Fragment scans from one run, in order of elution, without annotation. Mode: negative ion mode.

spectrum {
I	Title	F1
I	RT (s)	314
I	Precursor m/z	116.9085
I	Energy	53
   peak_mz  Rel. Int.
   59.1179        184
   97.3646        223
   99.9268        999
  109.4721        227
}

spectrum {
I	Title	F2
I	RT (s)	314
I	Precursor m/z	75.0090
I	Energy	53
   peak_mz  Rel. Int.
   50.3081        341
   52.2562        363
   53.4233        393
   58.9902        395
   75.0091        999
}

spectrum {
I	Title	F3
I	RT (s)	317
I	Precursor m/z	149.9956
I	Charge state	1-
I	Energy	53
   peak_mz  Rel. Int.
   54.2096        404
   55.3337        364
   71.5280        398
   73.3382        467
   77.6309        510
   79.3661        459
   84.2272        467
   91.9748        692
   99.2201        481
  106.0061        550
  149.9961        999
}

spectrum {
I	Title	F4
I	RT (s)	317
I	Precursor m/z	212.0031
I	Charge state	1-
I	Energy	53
   peak_mz  Rel. Int.
   56.0356         42
   68.9967         47
   79.9577        999
   80.9656        106
   85.9909         41
  104.0520        158
  131.0388        409
  132.0469        869
  171.0604         48
  212.0028        505
}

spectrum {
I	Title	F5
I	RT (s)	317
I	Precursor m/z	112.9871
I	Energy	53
   peak_mz  Rel. Int.
   50.9889        136
   68.9957        999
   69.6804        153
   71.6189        164
   77.1815        169
   89.4457        167
   97.1927        168
  107.3522        162
}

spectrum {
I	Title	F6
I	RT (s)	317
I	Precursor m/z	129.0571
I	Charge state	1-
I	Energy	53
   peak_mz  Rel. Int.
   84.9438        999
   91.3461        490
   91.9769        580
  105.5669        460
  109.3696        565
  129.0571        552
}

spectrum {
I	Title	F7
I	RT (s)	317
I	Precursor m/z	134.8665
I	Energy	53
   peak_mz  Rel. Int.
   91.9764        139
   99.9269        347
  134.8669        999
}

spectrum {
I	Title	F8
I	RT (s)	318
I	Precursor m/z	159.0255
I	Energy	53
   peak_mz  Rel. Int.
   85.3807        964
   86.4527        959
   91.9758        999
  106.8526        991
}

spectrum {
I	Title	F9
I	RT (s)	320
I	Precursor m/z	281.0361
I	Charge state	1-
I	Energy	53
   peak_mz  Rel. Int.
   51.0649        583
   51.1990        597
   66.6987        690
   73.8637        695
   91.9735        999
   98.6341        738
  102.8192        743
  110.2443        778
}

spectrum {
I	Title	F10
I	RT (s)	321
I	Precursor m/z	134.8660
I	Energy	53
   peak_mz  Rel. Int.
   64.9413        104
   99.9267        255
  134.8669        999
}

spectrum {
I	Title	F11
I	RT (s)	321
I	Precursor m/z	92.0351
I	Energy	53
   peak_mz  Rel. Int.
   54.9586        212
   61.0004        212
   65.5687        223
   92.0352        999
}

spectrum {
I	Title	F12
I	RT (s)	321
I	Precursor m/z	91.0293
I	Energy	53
   peak_mz  Rel. Int.
   58.9276        258
   70.5467        267
   85.6072        241
   91.0296        999
}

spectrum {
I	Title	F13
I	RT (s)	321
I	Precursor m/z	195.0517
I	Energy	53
   peak_mz  Rel. Int.
   57.6528        706
   82.6408        767
   84.4684        691
   91.9750        700
  117.4204        669
  120.1877        999
  157.1445        807
  169.0350        738
  181.5677        883
}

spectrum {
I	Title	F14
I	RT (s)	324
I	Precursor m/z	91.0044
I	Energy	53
   peak_mz  Rel. Int.
   50.0284        718
   51.0678        999
   56.1791        789
   79.6237        841
}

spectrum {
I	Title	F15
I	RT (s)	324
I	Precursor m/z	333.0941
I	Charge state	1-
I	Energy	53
   peak_mz  Rel. Int.
   53.7002        355
   54.4037        288
   57.1897        322
   59.1614        362
   60.2537        312
   61.5329        353
   62.6970        350
   73.8458        291
   89.0252        999
  104.8758        358
  116.0059        332
  136.3375        363
  161.2170        346
  282.5422        414
}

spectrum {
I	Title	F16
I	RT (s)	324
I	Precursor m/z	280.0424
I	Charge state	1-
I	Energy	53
   peak_mz  Rel. Int.
   56.4824        839
   57.2259        827
   84.1810        960
   91.9748        999
  181.9028        916
  226.6494        892
  277.2100        846
}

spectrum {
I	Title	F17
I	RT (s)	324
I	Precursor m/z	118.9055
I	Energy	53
   peak_mz  Rel. Int.
   72.9933        999
   75.0091        758
   91.9747        673
}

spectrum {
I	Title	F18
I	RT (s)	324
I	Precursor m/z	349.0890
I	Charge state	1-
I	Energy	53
   peak_mz  Rel. Int.
   66.9010        506
   91.9744        999
  105.0212        526
  231.9170        514
  238.8124        489
  344.8140        488
}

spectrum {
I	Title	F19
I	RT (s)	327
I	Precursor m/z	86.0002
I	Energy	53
   peak_mz  Rel. Int.
   51.4507        153
   64.2913        188
   65.2136        147
   86.0001        999
}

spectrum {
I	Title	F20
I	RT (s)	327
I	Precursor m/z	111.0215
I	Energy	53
   peak_mz  Rel. Int.
   71.5115        234
   91.9750        376
  111.0217        999
}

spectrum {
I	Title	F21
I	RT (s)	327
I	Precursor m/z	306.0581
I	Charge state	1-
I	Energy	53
   peak_mz  Rel. Int.
   61.9883        999
   75.9435        226
   91.9761        323
  102.0644        230
  170.1288        211
  268.7971        250
  291.1211        188
}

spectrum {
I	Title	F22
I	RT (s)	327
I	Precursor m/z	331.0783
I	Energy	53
   peak_mz  Rel. Int.
   71.0671        390
   87.0093        674
   91.9748        999
  123.0791        445
  140.0190        434
  150.1672        644
  246.1114        487
  286.1409        468
}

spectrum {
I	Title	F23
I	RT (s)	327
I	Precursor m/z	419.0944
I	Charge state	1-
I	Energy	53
   peak_mz  Rel. Int.
   51.3422        576
   52.5907        618
   75.3265        666
   84.8565        710
   91.9764        999
  131.4457        731
  168.5228        739
  406.9364        831
}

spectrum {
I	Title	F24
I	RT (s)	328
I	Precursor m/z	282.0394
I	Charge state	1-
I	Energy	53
   peak_mz  Rel. Int.
   54.3853        584
   59.8026        644
   72.4878        582
   91.9739        999
  125.8231        729
  134.8466        820
  220.4507        809
  244.0669        795
}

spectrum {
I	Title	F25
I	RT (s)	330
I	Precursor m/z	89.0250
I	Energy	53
   peak_mz  Rel. Int.
   71.0140         36
   87.0094         21
   89.0251        999
}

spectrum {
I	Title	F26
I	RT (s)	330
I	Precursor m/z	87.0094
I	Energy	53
   peak_mz  Rel. Int.
   54.3846        215
   61.3672        229
   61.9010        238
   61.9314        260
   69.6683        298
   82.4221        268
   87.0095        999
}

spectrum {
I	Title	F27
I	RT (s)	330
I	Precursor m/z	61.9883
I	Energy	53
   peak_mz  Rel. Int.
   61.9883        999
}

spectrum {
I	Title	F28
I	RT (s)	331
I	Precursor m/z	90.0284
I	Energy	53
   peak_mz  Rel. Int.
   89.4540         45
   90.0286        999
}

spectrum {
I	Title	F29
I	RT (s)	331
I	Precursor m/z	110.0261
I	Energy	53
   peak_mz  Rel. Int.
   50.7256        523
   53.1578        542
   82.0303        789
   91.9759        867
  110.0259        999
}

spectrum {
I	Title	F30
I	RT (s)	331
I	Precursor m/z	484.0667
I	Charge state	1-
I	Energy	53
   peak_mz  Rel. Int.
  104.0819        232
  132.1000        224
  159.0340        337
  160.0416        999
}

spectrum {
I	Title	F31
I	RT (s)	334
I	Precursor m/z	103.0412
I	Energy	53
   peak_mz  Rel. Int.
   51.6664        328
   51.7018        328
   59.0138        744
   68.1087        360
   70.3224        329
   71.3379        358
   73.0299        579
  103.0413        999
}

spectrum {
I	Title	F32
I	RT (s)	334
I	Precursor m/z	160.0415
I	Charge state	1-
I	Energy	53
   peak_mz  Rel. Int.
   91.9756        174
  105.0726        122
  131.0390        123
  160.0416        999
}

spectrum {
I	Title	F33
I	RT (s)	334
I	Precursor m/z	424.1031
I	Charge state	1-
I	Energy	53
   peak_mz  Rel. Int.
   70.1494        244
   79.9578        999
   91.9724        506
  180.0348        867
  313.4115        310
}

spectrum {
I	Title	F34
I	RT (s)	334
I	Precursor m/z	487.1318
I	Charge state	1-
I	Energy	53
   peak_mz  Rel. Int.
   56.0710        656
   86.0144        853
   99.0946        873
  125.1614        819
  322.9500        902
  440.7869        999
}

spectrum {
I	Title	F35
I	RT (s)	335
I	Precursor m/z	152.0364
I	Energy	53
   peak_mz  Rel. Int.
   50.4755        601
   54.3404        672
   57.3386        643
   70.7890        740
   71.0376        780
   76.2480        722
   78.4572        683
   85.7932        714
   91.9751        999
}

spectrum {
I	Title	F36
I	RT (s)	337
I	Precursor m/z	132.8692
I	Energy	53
   peak_mz  Rel. Int.
   77.9273        123
   78.0029        127
   91.9769        145
  128.9396        113
  132.8691        999
}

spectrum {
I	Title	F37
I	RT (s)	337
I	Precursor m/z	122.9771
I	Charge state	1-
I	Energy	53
   peak_mz  Rel. Int.
   50.3353         61
   57.2858         72
   79.4832         67
   79.9578        999
   89.5421         73
   89.6453         72
   94.9818        136
  122.9769        233
}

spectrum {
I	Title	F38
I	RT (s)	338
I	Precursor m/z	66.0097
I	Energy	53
   peak_mz  Rel. Int.
   66.0098        999
}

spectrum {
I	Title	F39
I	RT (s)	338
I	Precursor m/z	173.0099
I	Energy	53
   peak_mz  Rel. Int.
   55.0557        338
   58.0297        999
   85.0298        452
   91.9742        930
   93.1073        345
  155.0470        796
}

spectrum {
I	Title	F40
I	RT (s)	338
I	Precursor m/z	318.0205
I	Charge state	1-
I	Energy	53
   peak_mz  Rel. Int.
   51.0424        154
   77.0748        204
   91.9741        260
  113.0922        192
  118.0316        999
  238.0644        459
  318.0206        538
}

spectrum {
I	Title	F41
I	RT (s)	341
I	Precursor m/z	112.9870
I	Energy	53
   peak_mz  Rel. Int.
   58.5440        167
   64.9751        165
   68.9958        999
   79.3014        176
   98.1335        180
}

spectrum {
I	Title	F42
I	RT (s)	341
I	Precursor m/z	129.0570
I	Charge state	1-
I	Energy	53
   peak_mz  Rel. Int.
   68.9574        524
   85.0301        999
   91.9757        657
  106.9947        584
}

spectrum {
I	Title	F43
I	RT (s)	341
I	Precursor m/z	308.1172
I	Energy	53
   peak_mz  Rel. Int.
   50.0143         72
   59.9746         64
   71.9949         66
   79.9576        999
   80.9656        101
   83.0722         72
  106.9821        128
  124.0089        141
  277.9690         87
  308.1180        441
}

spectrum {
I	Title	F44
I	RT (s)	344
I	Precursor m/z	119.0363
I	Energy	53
   peak_mz  Rel. Int.
   54.0419         80
   72.9932        306
   73.0295         92
   75.0090        286
   91.9761        167
  119.0363        999
}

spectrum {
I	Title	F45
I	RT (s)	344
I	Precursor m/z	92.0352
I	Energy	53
   peak_mz  Rel. Int.
   58.7661        214
   60.1880        234
   61.1892        218
   62.4843        207
   72.3993        245
   74.4800        218
   87.9793        282
   88.3987        249
   92.0352        999
}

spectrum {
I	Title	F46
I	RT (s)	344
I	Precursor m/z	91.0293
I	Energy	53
   peak_mz  Rel. Int.
   50.3485        446
   59.6450        420
   61.3690        409
   70.7371        395
   75.5446        440
   80.0305        490
   91.0294        999
}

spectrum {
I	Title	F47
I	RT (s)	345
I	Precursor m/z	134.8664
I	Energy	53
   peak_mz  Rel. Int.
   91.9758        113
   99.9270        409
  134.8664        999
}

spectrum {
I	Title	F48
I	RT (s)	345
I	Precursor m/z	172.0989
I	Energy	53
   peak_mz  Rel. Int.
   65.9638        808
   66.0138        986
   75.8849        931
   96.0696        999
}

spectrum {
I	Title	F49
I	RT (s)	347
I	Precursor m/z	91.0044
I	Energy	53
   peak_mz  Rel. Int.
   59.0117        924
   59.0600        877
   73.9522        937
   75.0686        999
}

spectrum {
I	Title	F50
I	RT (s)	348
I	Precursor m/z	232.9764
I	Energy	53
   peak_mz  Rel. Int.
   91.9743        203
  108.0229        349
  109.0310        999
  153.0203        591
  205.1664         95
  232.9769        117
}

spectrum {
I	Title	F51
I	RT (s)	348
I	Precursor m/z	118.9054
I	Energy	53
   peak_mz  Rel. Int.
   72.9933        986
   75.0091        999
   89.0382        365
}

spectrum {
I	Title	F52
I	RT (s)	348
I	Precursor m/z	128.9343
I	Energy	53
   peak_mz  Rel. Int.
   53.3633        759
   59.8980        999
   64.8615        824
   67.5266        846
  120.7805        915
}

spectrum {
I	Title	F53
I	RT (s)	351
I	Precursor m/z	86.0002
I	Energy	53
   peak_mz  Rel. Int.
   54.9660        316
   60.4468        400
   61.6106        297
   64.2671        290
   69.1577        319
   70.2748        335
   86.0002        999
}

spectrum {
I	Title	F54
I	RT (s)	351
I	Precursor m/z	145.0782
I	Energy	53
   peak_mz  Rel. Int.
   62.2642         87
   91.9762        226
   96.5118        111
  145.0783        999
}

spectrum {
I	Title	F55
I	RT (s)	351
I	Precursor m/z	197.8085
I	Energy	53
   peak_mz  Rel. Int.
   55.1477        325
   63.5758        284
   78.9860        342
   97.8163        352
  101.5128        357
  162.8404        999
  171.7074        335
}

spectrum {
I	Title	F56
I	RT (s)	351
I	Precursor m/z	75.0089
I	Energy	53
   peak_mz  Rel. Int.
   60.3346        197
   62.5504        160
   62.9594        203
   69.8620        223
   71.1355        168
   73.4329        210
   75.0091        999
}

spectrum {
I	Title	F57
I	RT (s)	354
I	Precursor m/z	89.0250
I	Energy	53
   peak_mz  Rel. Int.
   71.0140         34
   87.0093         21
   89.0250        999
}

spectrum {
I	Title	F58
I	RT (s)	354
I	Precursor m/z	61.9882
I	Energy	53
   peak_mz  Rel. Int.
   61.9883        999
}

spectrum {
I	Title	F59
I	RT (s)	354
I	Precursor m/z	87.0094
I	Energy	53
   peak_mz  Rel. Int.
   54.9511        187
   64.9841        161
   87.0093        999
}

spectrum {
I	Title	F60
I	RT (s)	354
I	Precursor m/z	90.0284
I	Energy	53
   peak_mz  Rel. Int.
   51.3743         36
   60.6815         34
   67.9997         40
   90.0285        999
}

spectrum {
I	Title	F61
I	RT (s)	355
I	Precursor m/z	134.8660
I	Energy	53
   peak_mz  Rel. Int.
   75.9831        135
   86.0826        153
   91.9757        152
  134.8666        999
}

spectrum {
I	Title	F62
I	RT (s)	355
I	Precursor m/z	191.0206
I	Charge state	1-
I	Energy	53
   peak_mz  Rel. Int.
   51.7243        409
   51.9573        397
   53.7294        401
   58.9141        494
   65.4130        437
   85.0303        999
  176.2868        487
  183.6253        518
}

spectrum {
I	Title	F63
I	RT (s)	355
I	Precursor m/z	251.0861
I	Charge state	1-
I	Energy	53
   peak_mz  Rel. Int.
   54.8591        643
   58.7750        699
   67.2784        635
   94.6130        685
  108.6638        720
  126.6012        769
  127.8398        878
  143.7843        859
  161.4489        962
  187.2103        899
  221.3732        999
}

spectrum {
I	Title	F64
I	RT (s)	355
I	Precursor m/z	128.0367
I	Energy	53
   peak_mz  Rel. Int.
   63.3851        303
   63.7908        314
   71.5011        289
   72.2400        340
   85.2414        329
  113.9204        323
  128.0368        999
}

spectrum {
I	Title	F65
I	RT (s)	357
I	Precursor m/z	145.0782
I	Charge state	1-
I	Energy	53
   peak_mz  Rel. Int.
   50.7033        920
   60.9129        899
   72.1487        999
   79.6313        995
  103.0303        994
}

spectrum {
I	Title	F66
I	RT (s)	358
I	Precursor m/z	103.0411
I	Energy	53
   peak_mz  Rel. Int.
   57.0343        794
   59.0137        722
   73.0299        330
  103.0413        999
}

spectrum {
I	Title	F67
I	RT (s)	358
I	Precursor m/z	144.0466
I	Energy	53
   peak_mz  Rel. Int.
   58.8102         59
   65.9988         68
   71.8145         69
   79.8375         88
   86.5242         68
   91.4610         70
   91.9750         67
  144.0468        999
}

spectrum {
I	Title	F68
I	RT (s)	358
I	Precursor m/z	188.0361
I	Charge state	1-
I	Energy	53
   peak_mz  Rel. Int.
   64.0074         45
   91.9730         89
  144.0466        999
  158.1098         44
}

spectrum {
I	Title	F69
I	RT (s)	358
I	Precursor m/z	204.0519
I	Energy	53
   peak_mz  Rel. Int.
   88.0412        999
   91.9741        553
  136.9365        590
  143.0994        639
  173.8672        549
}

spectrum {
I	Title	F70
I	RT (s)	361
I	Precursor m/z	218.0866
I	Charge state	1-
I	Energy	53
   peak_mz  Rel. Int.
   58.9473        398
   59.0322        303
   84.0457        417
   91.9768        456
  101.0729        560
  102.0766        522
  110.9924        353
  200.0763        407
  218.0867        999
}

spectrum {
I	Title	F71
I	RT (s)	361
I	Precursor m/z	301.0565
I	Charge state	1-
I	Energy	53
   peak_mz  Rel. Int.
   71.0138        733
  123.0111        751
  214.0005        771
  301.0570        999
}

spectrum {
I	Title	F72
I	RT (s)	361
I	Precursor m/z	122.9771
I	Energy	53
   peak_mz  Rel. Int.
   79.9577        999
   91.9737        203
   94.9817        152
  122.9769        292
}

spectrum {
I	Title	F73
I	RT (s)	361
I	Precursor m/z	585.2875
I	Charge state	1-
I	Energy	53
   peak_mz  Rel. Int.
   62.9052        287
   64.2773        276
   74.1157        333
   74.7393        336
   79.5350        281
   91.9773        999
  150.4296        334
  151.5006        327
  195.7114        400
  227.4221        354
  292.1419        679
}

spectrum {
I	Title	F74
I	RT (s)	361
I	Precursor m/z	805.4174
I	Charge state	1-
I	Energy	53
   peak_mz  Rel. Int.
   79.9576        999
   91.9747        198
  176.0453        133
  277.2586        146
  512.2690        766
  577.5893        171
  578.7086        172
}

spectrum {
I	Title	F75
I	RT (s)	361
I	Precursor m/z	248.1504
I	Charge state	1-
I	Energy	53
   peak_mz  Rel. Int.
   59.0137        999
   66.0350        360
   71.0142        365
   72.5842        234
   74.1969        257
   91.6281        273
}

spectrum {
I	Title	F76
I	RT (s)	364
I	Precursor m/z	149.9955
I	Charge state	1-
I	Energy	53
   peak_mz  Rel. Int.
   72.1060        263
   78.9847        278
   83.8937        294
   91.9769        398
  101.8615        320
  105.0556        264
  106.0060        580
  132.9989        269
  149.9953        999
}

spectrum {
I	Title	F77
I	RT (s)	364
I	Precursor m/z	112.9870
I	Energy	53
   peak_mz  Rel. Int.
   63.0117        148
   68.9958        999
   80.1045        171
  106.0057        175
}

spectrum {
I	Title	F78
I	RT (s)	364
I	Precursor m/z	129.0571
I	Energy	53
   peak_mz  Rel. Int.
   57.2013        590
   59.7445        691
   63.7561        555
   69.4837        612
   81.6402        746
   91.9750        999
  129.0568        881
}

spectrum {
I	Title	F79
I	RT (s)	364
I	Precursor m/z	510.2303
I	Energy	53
   peak_mz  Rel. Int.
   55.0368        631
   79.9578        729
   91.9763        951
  217.0834        999
}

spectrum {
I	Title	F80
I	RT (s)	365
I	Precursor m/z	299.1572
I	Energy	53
   peak_mz  Rel. Int.
   51.2530        521
   51.5993        450
   64.4970        597
   66.3516        470
   78.1573        567
   91.9734        999
  120.7222        704
  150.4309        615
  179.1166        779
  248.1375        640
}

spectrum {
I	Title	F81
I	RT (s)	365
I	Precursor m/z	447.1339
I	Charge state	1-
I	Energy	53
   peak_mz  Rel. Int.
   56.9495         53
   78.9593        999
   91.9751        172
  149.0018        133
  207.9977         69
  447.1354        452
}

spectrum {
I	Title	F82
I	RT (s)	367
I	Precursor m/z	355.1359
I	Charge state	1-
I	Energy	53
   peak_mz  Rel. Int.
   61.9883        999
   69.0768         89
   75.9543         80
  167.1667         93
  225.0822         90
}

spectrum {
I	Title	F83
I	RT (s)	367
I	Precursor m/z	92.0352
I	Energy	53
   peak_mz  Rel. Int.
   57.1496        318
   60.4925        217
   61.2676        206
   64.4365        246
   82.6600        280
   85.1890        253
   92.0354        999
}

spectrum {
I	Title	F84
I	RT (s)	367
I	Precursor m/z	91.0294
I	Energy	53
   peak_mz  Rel. Int.
   64.3426        194
   91.0292        999
}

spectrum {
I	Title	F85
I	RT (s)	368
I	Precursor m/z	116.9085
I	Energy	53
   peak_mz  Rel. Int.
   50.6667        153
   52.3700        148
   63.4021        177
   64.7506        153
   66.2998        181
   73.0297        275
   76.6154        169
   93.7729        168
   99.9269        999
  112.7517        185
}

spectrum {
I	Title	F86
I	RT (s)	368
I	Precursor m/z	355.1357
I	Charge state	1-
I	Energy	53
   peak_mz  Rel. Int.
   61.9882        999
   87.0094        397
  102.0277        372
  222.7596        439
  244.0623        379
  277.9810        433
}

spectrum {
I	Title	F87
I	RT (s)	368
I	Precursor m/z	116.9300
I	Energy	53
   peak_mz  Rel. Int.
   73.0298        280
   84.9193        169
   91.9735        511
   99.9270        999
  116.9300        762
}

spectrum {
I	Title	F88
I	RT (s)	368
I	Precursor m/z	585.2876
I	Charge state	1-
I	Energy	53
   peak_mz  Rel. Int.
   65.0240        846
   82.9755        827
   91.0097        801
  108.1170        912
  142.9608        999
}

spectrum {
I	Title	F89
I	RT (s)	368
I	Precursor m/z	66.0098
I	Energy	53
   peak_mz  Rel. Int.
   54.6003         56
   66.0097        999
}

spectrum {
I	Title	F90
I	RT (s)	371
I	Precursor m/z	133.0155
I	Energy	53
   peak_mz  Rel. Int.
   71.0139        817
   71.0931         92
   72.9935        185
  115.0053        999
  133.0156        472
}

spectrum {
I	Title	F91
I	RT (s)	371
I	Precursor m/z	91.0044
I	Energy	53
   peak_mz  Rel. Int.
   61.1344        894
   68.0596        948
   69.3309        877
   81.4707        999
}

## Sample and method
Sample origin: Rattus norvegicus
Mass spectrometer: Thermo Q Exactive Orbitrap
Material: serum
Treatment: vehicle (saline)
Health: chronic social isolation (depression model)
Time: 3 weeks treatment
Sample: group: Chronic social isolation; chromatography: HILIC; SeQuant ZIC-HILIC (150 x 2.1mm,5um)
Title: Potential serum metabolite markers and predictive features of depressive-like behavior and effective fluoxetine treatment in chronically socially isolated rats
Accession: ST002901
